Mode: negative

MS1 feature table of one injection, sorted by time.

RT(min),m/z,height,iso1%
2.45,639.105,1.9e1,-
2.45,176.846,1.0e1,-
2.48,303.783,1.4e1,-
2.50,143.897,1.6e1,-
2.50,137.007,1.4e1,-
2.52,140.900,1.6e1,-
2.52,244.859,1.1e1,-
2.53,247.936,1.8e1,-
2.53,240.871,1.2e1,-
2.53,220.828,6.4e0,-
2.58,744.078,6.1e0,-
2.60,146.897,2.4e1,-
2.62,174.863,5.1e0,-
2.65,302.785,2.0e1,-
2.67,142.894,1.2e1,-
2.67,103.921,7.1e0,-
2.69,116.928,9.1e0,-
2.70,137.009,1.6e1,-
2.72,611.145,9.1e0,-
2.74,247.938,1.8e1,-
2.75,178.848,1.8e1,-
2.75,145.900,1.4e1,-
2.81,102.961,6.3e0,-
2.82,300.797,1.8e1,-
2.82,306.780,1.7e1,-
2.82,116.926,1.4e1,-
2.82,308.784,1.4e1,-
2.82,148.902,1.3e1,-
2.87,142.900,1.2e1,-
2.92,302.790,1.3e1,-
2.92,148.900,1.1e1,-
2.94,222.831,9.2e0,-
2.96,302.783,1.3e1,-
2.96,246.861,9.1e0,-
2.98,140.901,1.7e1,-
3.04,303.788,1.1e1,-
3.04,145.897,1.1e1,-
3.08,305.782,2.0e1,-
3.09,306.784,1.9e1,-
3.09,308.778,1.1e1,-
3.11,247.939,1.2e1,-
3.13,647.062,1.5e1,-
3.13,142.896,1.4e1,-
3.16,178.843,1.4e1,-
3.23,567.007,1.1e1,-
3.25,116.927,1.7e1,-
3.25,994.032,1.5e1,-
3.35,496.722,1.4e1,-
3.35,307.781,1.2e1,-
3.38,477.024,2.4e1,-
3.38,243.857,1.1e1,-
3.40,140.901,1.3e1,-
3.40,142.893,1.2e1,-
3.42,305.781,1.2e1,-
3.43,178.843,8.9e0,-
3.45,248.937,2.3e1,-
3.47,305.787,1.4e1,-
3.47,247.938,1.2e1,-
3.47,140.896,1.1e1,-
3.50,135.044,2.5e1,-
3.52,223.017,1.6e1,-
3.55,148.900,1.2e1,-
3.55,188.885,9.1e0,-
3.59,246.931,2.3e1,-
3.64,308.781,9.1e0,-
3.66,144.894,2.1e1,-
3.66,190.886,7.1e0,-
3.67,145.897,1.3e1,-
3.69,713.234,1.2e1,-
3.77,176.849,1.3e1,-
3.79,733.249,2.2e1,-
3.79,144.896,1.8e1,-
3.79,143.897,1.4e1,-
3.79,140.899,1.4e1,-
3.81,145.900,1.0e1,-
3.83,375.147,2.0e1,-
3.84,116.928,1.4e1,-
3.94,877.910,2.4e1,-
3.98,178.843,2.4e1,-
4.01,144.897,1.7e1,-
4.05,140.897,1.2e1,-
4.06,142.895,1.4e1,-
4.06,240.861,7.1e0,-
4.08,304.787,1.4e1,-
4.10,678.048,1.9e1,-
4.12,246.933,1.7e1,-
4.18,825.144,1.7e1,-
4.27,146.897,2.2e1,-
4.30,176.845,2.0e1,-
4.32,250.947,2.1e1,-
4.34,143.897,1.6e1,-
4.39,116.928,2.0e1,-
4.49,684.886,1.7e1,-
4.54,301.788,9.1e0,-
4.57,137.006,1.1e1,-
4.59,247.942,1.0e1,-
4.61,158.893,2.4e1,-
4.61,140.897,1.4e1,-
4.63,761.002,1.0e1,-
4.64,146.898,2.3e1,-
